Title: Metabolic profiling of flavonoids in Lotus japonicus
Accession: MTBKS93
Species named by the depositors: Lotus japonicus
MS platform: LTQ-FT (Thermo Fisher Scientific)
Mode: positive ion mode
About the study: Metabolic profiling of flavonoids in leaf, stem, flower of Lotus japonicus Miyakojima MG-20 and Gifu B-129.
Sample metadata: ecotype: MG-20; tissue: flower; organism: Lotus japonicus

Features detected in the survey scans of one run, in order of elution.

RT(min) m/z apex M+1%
23.27 282.095 5.7e4 -
23.27 588.268 1.7e4 -
23.27 249.206 3.0e4 -
23.28 416.150 6.0e4 -
23.34 1118.721 8.9e4 -
23.35 820.222 2.4e4 -
23.38 300.085 3.6e4 -
23.38 818.981 2.4e4 -
23.38 819.218 4.4e4 -
23.40 432.126 7.8e4 16
23.40 609.726 1.9e4 -
23.40 394.171 1.6e4 -
23.41 809.316 5.0e4 35
23.41 530.191 3.0e4 -
23.41 277.139 1.9e4 -
23.42 405.457 2.5e4 -
23.43 378.035 5.0e4 -
23.43 526.224 4.8e4 -
23.43 780.326 3.7e4 37
23.44 1119.725 6.6e4 -
23.44 266.232 2.5e4 -
23.44 382.207 2.5e4 -
23.44 403.136 2.0e4 -
23.48 249.206 2.9e4 -
23.48 387.162 2.6e4 -
23.48 786.165 1.7e4 -
23.49 378.035 4.9e4 -
23.52 271.189 9.8e4 -
23.52 723.203 3.3e4 38
23.52 1120.728 2.4e4 -
23.52 284.110 2.0e4 -
23.55 810.390 5.6e4 56
23.57 249.206 2.8e4 -
23.59 277.139 2.0e4 -
23.59 1119.682 3.0e4 -
23.61 570.326 2.2e4 -
23.62 376.038 5.8e4 -
23.62 378.035 4.8e4 -
23.63 1140.618 6.4e4 -
23.63 377.044 5.2e4 -
23.65 284.110 1.9e4 -
23.66 249.206 2.9e4 -
23.67 380.033 4.0e4 -
23.67 551.352 4.0e4 -
23.68 819.218 5.5e4 33
23.68 378.035 4.6e4 -
23.69 282.094 3.7e4 -
23.70 300.085 3.4e4 -
23.73 266.232 2.1e4 -
23.73 284.110 1.7e4 -
23.74 611.284 3.2e4 -
23.76 441.208 4.5e4 -
23.76 814.987 3.4e4 -
23.76 414.139 1.9e4 -
23.77 378.035 5.3e4 -
23.77 249.206 3.1e4 -
23.78 446.162 6.1e4 -
23.80 277.139 2.1e4 -
23.82 376.038 4.9e4 -
23.84 262.127 4.8e4 -
23.84 300.084 4.0e4 -
23.84 377.042 3.7e4 -
23.85 595.144 2.4e4 -
23.86 250.210 1.6e4 -
23.88 279.155 5.2e4 -
23.88 522.181 1.9e4 -
23.88 380.032 1.6e4 -
23.90 266.232 2.3e4 -
23.91 298.069 2.8e4 -
23.92 207.159 8.1e4 -
23.93 376.038 5.5e4 -
23.93 378.035 5.0e4 -
23.93 277.139 1.7e4 -
23.96 773.213 1.1e5 39
23.96 795.195 3.6e4 39
23.96 899.202 3.3e4 44
23.98 266.232 2.2e4 -
23.98 277.139 1.9e4 -
24.00 810.393 9.4e4 -
24.05 351.140 1.9e4 -
24.08 282.093 7.2e4 -
24.09 378.035 5.1e4 -
24.10 365.103 2.8e4 -
24.10 379.038 2.5e4 -
24.12 249.206 2.9e4 -
24.12 266.232 2.4e4 -
24.16 277.139 1.9e4 -
24.23 249.206 3.1e4 -
24.26 562.133 1.7e4 -
24.27 378.035 4.8e4 -
24.28 387.133 3.8e4 -
24.29 795.195 1.0e5 32
24.29 811.169 4.0e4 42
24.29 386.607 3.5e4 39
24.29 266.232 2.3e4 -
24.31 376.038 5.2e4 -
24.31 449.108 2.7e4 -
24.31 386.604 1.6e4 -
24.34 260.113 4.1e4 -
24.35 380.030 6.6e4 -
24.35 810.393 5.0e4 -
24.37 249.206 3.2e4 -
24.37 266.232 1.8e4 -
24.42 266.232 1.9e4 -
24.42 271.188 1.7e4 -
24.48 784.149 2.2e4 38
24.49 277.140 8.1e4 -
24.49 540.611 2.3e4 -
24.49 643.151 3.6e4 -
24.51 279.155 3.1e4 -
24.53 378.035 5.1e4 -
24.53 380.032 1.9e4 -
24.54 266.232 2.2e4 -
24.57 609.262 9.3e4 -
24.57 282.096 2.9e4 -
24.58 815.990 1.7e4 -
24.60 205.096 3.5e4 -
24.60 813.292 3.0e4 41
24.60 543.218 2.9e4 -
24.60 569.826 2.2e4 31
24.60 266.232 2.0e4 -
24.62 376.038 4.7e4 16
24.63 378.036 1.2e5 -
24.65 1305.784 7.8e4 89
24.65 246.123 1.9e4 -
24.65 1101.654 1.8e4 -
24.66 483.233 3.7e4 -
24.68 453.296 7.0e4 -
24.68 466.218 6.9e4 28
24.68 1007.313 6.1e4 47
24.68 817.266 4.7e4 46
24.68 547.213 3.8e4 -
24.69 464.203 6.9e4 25
24.69 376.038 4.2e4 -
24.69 249.206 2.0e4 -
24.69 411.249 1.7e4 -
24.71 803.223 2.2e4 -
24.72 1142.660 2.1e4 -
24.72 766.266 8.1e4 -
24.72 279.155 2.2e4 -
24.76 767.270 4.0e4 -
24.80 249.206 2.6e4 -
24.83 279.155 2.1e4 -
24.84 1102.657 5.5e4 -
24.84 448.193 4.7e4 -
24.84 799.234 3.0e4 -
24.85 609.269 1.7e4 -
24.86 249.206 2.8e4 -
24.88 376.038 4.8e4 -
24.88 784.150 1.7e4 -
24.89 379.040 2.3e4 -
24.91 271.188 1.6e4 -
24.92 277.139 8.0e4 -
24.92 379.883 5.4e4 -
24.95 282.096 4.4e4 -
24.98 1140.622 8.0e4 -
24.98 377.043 3.5e4 -
24.99 376.038 5.5e4 -
25.00 617.148 4.2e4 65
25.01 260.113 3.2e4 -
25.01 249.206 2.8e4 -
25.01 798.165 1.8e4 -
25.02 1125.641 8.9e4 -
25.02 277.141 8.4e4 -
25.02 387.128 4.9e4 -
25.04 643.150 1.9e4 -
25.05 279.155 2.3e4 -
25.07 249.206 2.6e4 -
25.07 803.224 2.5e4 -
25.08 376.038 4.7e4 -
25.08 266.232 2.8e4 -
25.09 377.043 2.7e4 -
25.10 1101.655 1.8e4 -
25.13 380.032 1.8e4 -
25.13 271.188 1.8e4 -
25.14 279.157 1.0e5 -
25.15 266.232 2.0e4 -
25.19 260.113 3.1e4 -
25.19 266.232 2.1e4 -
25.19 277.139 1.9e4 -
25.20 298.082 2.0e4 -
25.21 635.158 2.9e4 -
25.22 615.183 1.7e4 -
25.23 378.035 5.0e4 -
25.24 376.038 5.5e4 -
25.24 249.206 3.4e4 -
25.24 959.172 2.7e4 46
25.27 266.232 2.1e4 -
25.27 277.139 1.7e4 -
25.28 810.396 4.3e4 -
25.31 1119.689 1.8e4 -
25.34 279.155 2.1e4 -
25.35 249.206 3.3e4 -
25.35 266.232 2.4e4 -
25.38 277.139 1.8e4 -
25.41 614.179 5.1e4 -
25.41 249.206 3.1e4 -
25.41 266.232 2.1e4 -
25.45 611.288 2.4e4 -
25.46 718.291 4.7e4 37
25.46 739.221 1.7e4 -
25.47 723.247 2.8e4 37
25.48 376.038 6.2e4 -
25.51 249.206 3.1e4 -
25.51 609.268 1.6e4 -
25.52 380.033 5.0e4 -
25.52 935.402 2.7e4 83
25.52 277.139 1.9e4 -
25.54 883.207 2.8e4 54
25.58 250.211 3.3e4 -
25.59 279.155 2.0e4 -
25.61 1103.651 2.9e4 -
25.62 266.232 2.5e4 -
25.63 387.126 1.7e4 -
25.64 409.136 2.4e4 -
25.66 610.269 7.5e4 -
25.66 378.035 5.2e4 -
25.76 1101.655 1.7e4 -
25.77 379.038 3.1e4 -
25.77 530.283 1.9e4 -
25.80 380.035 5.9e4 -
25.80 401.150 4.7e4 -
25.80 298.069 2.7e4 -
25.81 249.206 3.4e4 -
25.82 271.188 1.9e4 -
25.84 260.113 3.1e4 -
25.84 499.144 2.7e4 21
25.86 365.103 2.2e4 -
25.88 378.035 5.2e4 -
25.90 266.232 2.5e4 -
25.95 376.038 5.0e4 -
25.98 249.206 3.7e4 -
25.99 959.171 1.7e4 52
26.02 580.153 1.8e4 -
26.02 271.188 1.8e4 -
26.04 627.155 6.0e4 31
26.04 376.038 5.3e4 -
26.05 540.948 3.2e4 -
26.06 579.149 5.4e4 -
26.07 260.113 3.3e4 -
26.12 378.035 5.4e4 -
26.13 610.267 7.0e4 -
26.15 260.113 2.9e4 -
26.18 249.206 3.1e4 -
26.20 870.265 1.7e4 -
26.21 789.208 4.6e4 33
26.21 876.255 2.6e4 37
26.21 279.155 1.9e4 -
26.22 540.950 2.3e4 -
26.24 266.232 2.2e4 -
26.25 811.918 2.6e4 -
26.26 260.113 4.2e4 -
26.29 249.206 3.4e4 18
26.29 266.232 2.3e4 -
26.29 277.139 1.6e4 -
26.30 810.395 5.9e4 -
26.31 376.038 5.7e4 -
26.31 279.155 1.9e4 -
26.32 1118.670 2.3e4 -
26.35 271.188 2.3e4 -
26.40 249.206 3.4e4 -
26.40 266.232 2.6e4 -
26.40 1101.655 1.6e4 -
26.41 279.155 6.1e4 -
26.42 1028.386 2.6e4 -
26.43 260.113 3.0e4 -
26.43 811.189 2.2e4 43
26.45 380.032 1.7e4 -
26.47 449.108 1.6e4 -
26.49 250.209 3.3e4 -
26.49 959.172 2.8e4 57
26.49 680.269 2.0e4 -
26.51 266.232 2.6e4 -
26.51 271.188 2.1e4 -
26.54 363.139 4.7e4 -
26.56 249.206 3.2e4 -
26.58 810.387 7.8e4 -
26.58 787.144 1.9e4 -
26.59 876.255 3.9e4 45
26.59 368.095 3.4e4 -
26.61 405.204 2.6e4 -
26.61 551.852 2.3e4 -
26.62 363.140 8.0e4 15
26.62 478.167 2.9e4 -
26.62 384.069 2.5e4 20
26.63 279.155 5.2e4 -
26.63 449.107 2.0e4 -
26.64 786.141 6.7e4 -
26.66 277.139 5.1e4 -
26.67 266.232 2.2e4 -
26.68 249.206 3.2e4 -
26.70 376.038 6.2e4 -
26.71 260.113 3.4e4 -
26.74 207.157 1.1e5 -
26.76 249.206 3.1e4 16
26.76 266.232 2.4e4 -
26.76 1101.655 1.7e4 -
26.79 455.131 2.0e4 -
26.80 277.137 9.0e4 -
26.80 380.032 5.8e4 -
26.80 1119.678 3.2e4 -
26.81 439.157 4.7e4 17
26.81 657.166 2.5e4 -
26.81 399.165 1.8e4 -
26.82 1141.621 2.0e4 -
26.82 434.202 2.8e4 -
26.83 279.153 5.4e4 -
26.85 551.853 1.8e4 -
26.86 1140.616 4.4e4 -
26.89 267.238 3.5e4 -
26.90 260.113 3.4e4 -
26.90 579.171 1.8e4 -
26.92 266.232 2.3e4 -
26.93 598.185 1.7e4 -
26.93 376.160 2.3e4 -
26.93 609.268 1.8e4 -
26.93 1101.655 1.8e4 -
26.95 378.035 5.5e4 -
26.95 277.139 1.6e4 -
26.97 207.161 1.1e5 -
26.98 786.165 8.5e4 41
27.00 271.188 2.0e4 -
27.01 249.206 3.4e4 12
27.01 266.232 2.5e4 -
27.04 741.223 3.5e4 -
27.06 271.188 1.7e4 -
27.07 282.095 4.7e4 -
27.07 642.221 2.0e4 -
27.10 614.179 7.2e4 -
27.10 287.160 3.1e4 -
27.10 814.969 2.0e4 -
27.15 378.035 5.5e4 17
27.17 800.181 5.7e4 37
27.18 1189.323 1.6e4 -
27.23 271.188 1.9e4 -
27.24 250.209 2.8e4 -
27.24 814.965 2.2e4 -
27.25 249.206 3.4e4 -
27.25 635.158 2.5e4 34
27.25 513.218 1.9e4 -
27.25 617.148 5.8e4 -
27.25 597.170 4.8e4 -
27.26 657.166 2.7e4 35
27.26 1203.437 1.8e4 56
27.27 235.179 1.1e5 -
27.28 260.113 3.2e4 -
27.29 266.232 2.5e4 -
27.34 297.583 1.8e4 30
27.35 814.970 3.0e4 -
27.35 578.155 2.0e4 -
27.36 1101.655 1.8e4 -
27.37 368.095 7.5e4 -
27.37 249.206 4.2e4 -
27.37 347.116 2.1e4 -
27.37 411.137 1.6e4 -
27.39 834.719 2.3e4 77
27.39 962.254 1.8e4 -
27.39 729.166 1.7e4 -
27.39 279.157 6.5e4 -
27.40 376.038 7.1e4 -
27.40 753.133 3.4e4 -
27.41 377.041 3.6e4 -
27.42 378.035 5.9e4 -
27.42 602.129 4.8e4 -
27.42 364.143 4.2e4 -
27.42 745.138 3.5e4 -
27.42 266.232 2.2e4 -
27.42 1101.655 2.0e4 -
27.43 537.640 2.1e4 -
27.43 384.069 7.1e4 -
27.43 594.166 5.8e4 -
27.45 478.167 6.7e4 21
27.46 710.192 2.6e4 -
27.46 713.201 4.7e4 40
27.46 751.190 4.1e4 74
27.46 1172.239 3.9e4 52
27.46 249.206 3.3e4 -
27.46 708.246 3.1e4 -
27.46 923.743 2.2e4 121
27.46 691.219 1.9e4 -
27.46 397.598 1.7e4 -
27.46 855.274 1.6e4 -
27.47 603.131 1.8e4 -
27.48 773.181 7.0e4 -
27.48 257.740 6.8e4 40
27.48 387.105 4.7e4 41
27.48 964.740 4.4e4 89
27.48 1140.303 4.0e4 -
27.48 905.267 2.9e4 -
27.48 258.072 2.0e4 -
27.48 1368.375 1.8e4 -
27.48 386.616 1.6e4 -
27.49 365.089 5.2e4 -
27.49 450.111 4.3e4 -
27.49 816.961 2.7e4 -
27.49 854.271 3.7e4 -
27.49 597.181 2.9e4 -
27.49 1156.268 1.7e4 -
27.50 1180.232 2.4e4 -
27.51 800.183 3.2e4 34
